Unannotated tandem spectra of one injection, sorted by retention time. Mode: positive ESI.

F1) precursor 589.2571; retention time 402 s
msms <- data.frame(mz = c(505.2317, 503.1879, 521.1967, 385.2747, 504.1886, 487.2207, 506.2339, 207.9975, 367.1939, 522.2002, 120.9652, 195.0023, 386.2758, 173.0213, 488.2306, 425.2711, 131.0836, 176.9962),
  int = c(1.00, 0.69, 0.53, 0.36, 0.26, 0.22, 0.22, 0.18, 0.14, 0.14, 0.10, 0.10, 0.08, 0.07, 0.07, 0.07, 0.06, 0.06))

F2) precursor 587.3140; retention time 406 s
msms <- data.frame(mz = c(184.0730, 584.3724, 104.1073, 146.9814, 585.3738, 531.2458, 385.2740, 407.2548, 124.9969, 105.1122, 86.0976, 131.0869, 313.2723, 185.0740, 240.0956, 164.9939, 386.2755, 532.2462),
  int = c(1.00, 0.98, 0.80, 0.46, 0.45, 0.29, 0.17, 0.16, 0.13, 0.11, 0.10, 0.09, 0.09, 0.06, 0.06, 0.06, 0.05, 0.05))

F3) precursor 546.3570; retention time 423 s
msms <- data.frame(mz = c(184.0734, 104.1064, 546.3571, 146.9810, 485.2649, 339.2896, 185.0733, 528.3473, 258.1054, 124.9987, 459.2466, 363.2922),
  int = c(1.00, 0.28, 0.28, 0.10, 0.10, 0.08, 0.04, 0.04, 0.04, 0.03, 0.03, 0.03))

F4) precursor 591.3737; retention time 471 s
msms <- data.frame(mz = c(315.1636, 333.1741, 316.1655, 334.1763, 317.1629),
  int = c(1.00, 0.40, 0.18, 0.04, 0.03))

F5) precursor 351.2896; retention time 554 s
msms <- data.frame(mz = c(184.0735, 264.2668, 351.2892, 124.9992, 265.2723, 236.2355, 333.2784, 334.2803, 95.0881, 107.0859, 149.1320),
  int = c(1.00, 0.76, 0.33, 0.28, 0.18, 0.10, 0.10, 0.06, 0.06, 0.05, 0.04))

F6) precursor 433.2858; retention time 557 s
msms <- data.frame(mz = c(433.2852, 216.1359, 375.2060, 231.1498, 377.2251, 188.1049, 416.2569, 203.1160, 376.2133, 417.2555, 202.1228, 418.2599, 378.2289, 349.1924, 217.1441, 214.1185, 232.1483, 419.2671),
  int = c(1.00, 0.94, 0.78, 0.46, 0.41, 0.36, 0.25, 0.24, 0.20, 0.18, 0.15, 0.13, 0.13, 0.12, 0.11, 0.11, 0.10, 0.10))

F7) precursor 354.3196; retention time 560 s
msms <- data.frame(mz = c(184.0730, 264.2678, 265.2715, 125.0009, 86.0980, 294.3205, 117.0710, 131.0903),
  int = c(1.00, 0.53, 0.18, 0.12, 0.11, 0.06, 0.05, 0.05))

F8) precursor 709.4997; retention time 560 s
msms <- data.frame(mz = c(184.0729, 104.1070, 709.4996, 185.0765, 690.4861, 258.1088, 124.9995),
  int = c(1.00, 0.25, 0.22, 0.09, 0.06, 0.04, 0.03))

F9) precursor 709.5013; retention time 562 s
msms <- data.frame(mz = c(184.0729, 104.1072, 709.5007, 185.0761, 690.4885, 258.1110),
  int = c(1.00, 0.26, 0.22, 0.07, 0.06, 0.04))

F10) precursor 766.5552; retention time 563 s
msms <- data.frame(mz = c(184.0731, 625.5204, 626.5219, 185.0770, 764.5577),
  int = c(1.00, 0.22, 0.10, 0.08, 0.05))

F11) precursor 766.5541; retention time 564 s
msms <- data.frame(mz = c(184.0732, 625.5212, 626.5266, 185.0764, 764.5626, 627.5342),
  int = c(1.00, 0.23, 0.11, 0.06, 0.04, 0.03))

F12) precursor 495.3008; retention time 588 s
msms <- data.frame(mz = c(495.2990, 494.5662, 495.5714, 495.2361),
  int = c(1.00, 0.26, 0.14, 0.07))

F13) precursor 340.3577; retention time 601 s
msms <- data.frame(mz = c(340.3578, 338.3415, 184.0722, 264.2658, 88.0768, 265.2503, 125.0002, 96.0827),
  int = c(1.00, 0.22, 0.21, 0.11, 0.09, 0.06, 0.04, 0.04))

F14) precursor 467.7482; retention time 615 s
msms <- data.frame(mz = c(184.0725, 163.0146, 189.0058, 142.9993, 124.9987, 155.0006, 191.0039, 166.9996, 91.0544, 169.0186, 181.0150, 153.9872, 131.0830, 174.9895, 225.0180, 217.0165, 186.9905, 223.0293),
  int = c(1.00, 0.38, 0.33, 0.22, 0.22, 0.22, 0.21, 0.20, 0.18, 0.17, 0.16, 0.16, 0.14, 0.13, 0.13, 0.13, 0.12, 0.11))

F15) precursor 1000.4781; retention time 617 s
msms <- data.frame(mz = c(305.9795, 1000.4790, 674.2527, 306.9810, 303.9824, 289.9892, 899.5441, 839.4656, 307.9836, 675.2601, 998.4752, 290.9851, 246.9074, 257.9589, 731.4747, 898.5242, 715.4750, 672.2448),
  int = c(1.00, 0.85, 0.19, 0.19, 0.07, 0.07, 0.06, 0.06, 0.06, 0.06, 0.06, 0.05, 0.05, 0.04, 0.04, 0.04, 0.04, 0.04))

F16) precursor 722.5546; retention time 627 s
msms <- data.frame(mz = c(722.5549, 337.2740, 363.2889, 585.5236, 390.2776, 164.0089, 338.2779, 679.4676, 361.2746, 364.2626, 184.0760, 279.2683, 364.2928, 149.1332, 305.2820, 81.0696, 680.4740, 266.2877),
  int = c(1.00, 0.16, 0.06, 0.03, 0.02, 0.02, 0.02, 0.02, 0.02, 0.01, 0.01, 0.01, 0.01, 0.01, 0.01, 0.01, 0.01, 0.01))

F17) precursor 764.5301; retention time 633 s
msms <- data.frame(mz = c(184.0727, 627.5346, 341.3058, 628.5378, 623.5014, 387.2893, 624.5084, 185.0765, 330.2762, 203.1766, 119.0860, 337.2754, 361.2703, 762.5428, 388.2921, 342.3109, 620.4703),
  int = c(1.00, 0.79, 0.27, 0.21, 0.16, 0.09, 0.08, 0.06, 0.05, 0.04, 0.04, 0.04, 0.04, 0.03, 0.03, 0.03, 0.03))

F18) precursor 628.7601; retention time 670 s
msms <- data.frame(mz = c(628.7589, 625.4084),
  int = c(1.00, 0.07))

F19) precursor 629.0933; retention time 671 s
msms <- data.frame(mz = c(629.0931, 505.3279),
  int = c(1.00, 0.05))

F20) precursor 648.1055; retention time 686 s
msms <- data.frame(mz = c(648.1031, 438.2906, 645.5358, 587.4583, 505.3430, 646.5448, 80.9464),
  int = c(1.00, 0.06, 0.06, 0.06, 0.04, 0.04, 0.04))

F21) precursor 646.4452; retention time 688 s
msms <- data.frame(mz = c(264.2713, 496.3303, 632.4274),
  int = c(1.00, 0.84, 0.77))

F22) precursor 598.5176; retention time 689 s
msms <- data.frame(mz = c(598.5167, 596.3852),
  int = c(1.00, 0.01))

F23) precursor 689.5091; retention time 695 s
msms <- data.frame(mz = c(689.5116, 686.4438, 686.7830),
  int = c(1.00, 0.08, 0.06))

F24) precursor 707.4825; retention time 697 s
msms <- data.frame(mz = c(639.4958, 640.4987, 641.5091),
  int = c(1.00, 0.41, 0.11))

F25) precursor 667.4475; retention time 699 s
msms <- data.frame(mz = c(667.4502, 664.5034, 423.2599),
  int = c(1.00, 0.07, 0.06))

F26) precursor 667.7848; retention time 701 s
msms <- data.frame(mz = c(667.7875, 665.5156, 409.2667, 601.4756, 652.0996, 664.7200),
  int = c(1.00, 0.09, 0.05, 0.05, 0.04, 0.04))

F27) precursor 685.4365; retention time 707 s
msms <- data.frame(mz = c(685.4364),
  int = c(1.00))

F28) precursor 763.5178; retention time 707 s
msms <- data.frame(mz = c(101.0709, 623.5062, 624.5066, 102.0740),
  int = c(1.00, 0.23, 0.10, 0.04))

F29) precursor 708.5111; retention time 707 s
msms <- data.frame(mz = c(607.3937, 663.4543, 551.3304, 495.2676, 664.4575, 608.3965, 552.3339, 496.2697, 609.3943, 665.4626, 553.3375, 439.2051, 639.4934, 708.5111, 497.2733, 551.2282, 440.2065, 640.4960),
  int = c(1.00, 0.95, 0.78, 0.56, 0.53, 0.39, 0.32, 0.17, 0.11, 0.10, 0.09, 0.07, 0.06, 0.05, 0.04, 0.04, 0.04, 0.03))

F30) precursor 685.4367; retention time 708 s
msms <- data.frame(mz = c(685.4365),
  int = c(1.00))

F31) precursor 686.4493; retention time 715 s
msms <- data.frame(mz = c(686.4477, 615.4920, 683.4394, 616.4980, 510.3350, 539.3439, 417.2460, 671.4492, 87.0468, 671.1271),
  int = c(1.00, 0.11, 0.04, 0.04, 0.03, 0.03, 0.03, 0.03, 0.03, 0.02))

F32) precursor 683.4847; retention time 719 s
msms <- data.frame(mz = c(615.4965, 616.5008, 617.5035, 680.4704),
  int = c(1.00, 0.40, 0.13, 0.03))

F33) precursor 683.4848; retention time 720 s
msms <- data.frame(mz = c(615.4966, 616.4985, 617.4997, 90.9765, 87.0444, 680.4650, 417.2519),
  int = c(1.00, 0.40, 0.08, 0.04, 0.04, 0.04, 0.03))

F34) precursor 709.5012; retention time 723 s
msms <- data.frame(mz = c(641.5128, 642.5150, 643.5127, 705.7963, 706.1321, 90.9752, 706.4803, 641.3459),
  int = c(1.00, 0.44, 0.10, 0.05, 0.04, 0.04, 0.04, 0.03))

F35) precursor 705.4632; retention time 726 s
msms <- data.frame(mz = c(705.4657, 641.5108, 642.5161, 690.1260, 203.0533),
  int = c(1.00, 0.66, 0.15, 0.13, 0.08))

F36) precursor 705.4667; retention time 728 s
msms <- data.frame(mz = c(641.5133, 705.4650, 642.5162, 117.0917, 690.1360, 417.2473, 90.9764, 87.0453, 690.8019),
  int = c(1.00, 0.62, 0.20, 0.04, 0.04, 0.03, 0.03, 0.03, 0.03))

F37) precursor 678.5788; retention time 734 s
msms <- data.frame(mz = c(678.5788, 675.5326, 184.0645),
  int = c(1.00, 0.03, 0.02))

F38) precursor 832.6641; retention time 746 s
msms <- data.frame(mz = c(832.6650, 830.5678),
  int = c(1.00, 0.01))

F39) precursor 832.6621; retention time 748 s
msms <- data.frame(mz = c(832.6650),
  int = c(1.00))

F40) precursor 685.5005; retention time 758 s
msms <- data.frame(mz = c(617.5129, 618.5142, 619.5203, 90.9788),
  int = c(1.00, 0.46, 0.10, 0.04))

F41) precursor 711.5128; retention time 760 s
msms <- data.frame(mz = c(643.5269, 644.5311, 645.5399, 90.9777),
  int = c(1.00, 0.42, 0.11, 0.06))

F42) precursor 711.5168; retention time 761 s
msms <- data.frame(mz = c(643.5273, 644.5318, 645.5330, 90.9770, 327.2276, 646.5420),
  int = c(1.00, 0.40, 0.11, 0.04, 0.04, 0.03))

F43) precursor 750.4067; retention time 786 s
msms <- data.frame(mz = c(709.3821, 711.3824, 710.3849, 712.3830, 359.2583, 713.3875),
  int = c(1.00, 0.52, 0.48, 0.19, 0.04, 0.03))

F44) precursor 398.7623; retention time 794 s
msms <- data.frame(mz = c(337.2035, 338.2091, 331.2206, 319.1937, 163.0145, 355.2145, 313.2044, 115.9634, 133.9693, 184.0728, 295.1935, 367.1940, 86.0971, 149.9850, 373.9637, 95.0818, 124.9979, 358.2523),
  int = c(1.00, 0.17, 0.16, 0.16, 0.14, 0.14, 0.12, 0.10, 0.09, 0.08, 0.07, 0.07, 0.06, 0.06, 0.05, 0.04, 0.04, 0.04))

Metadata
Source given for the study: food metagenome
MS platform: maXis
Study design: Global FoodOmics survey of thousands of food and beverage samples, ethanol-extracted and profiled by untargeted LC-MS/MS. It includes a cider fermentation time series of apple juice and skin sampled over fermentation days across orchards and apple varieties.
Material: food
Method: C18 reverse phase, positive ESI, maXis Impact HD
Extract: ethanol-water
Title: GFOP - Food - Plate1-26;28
Accession: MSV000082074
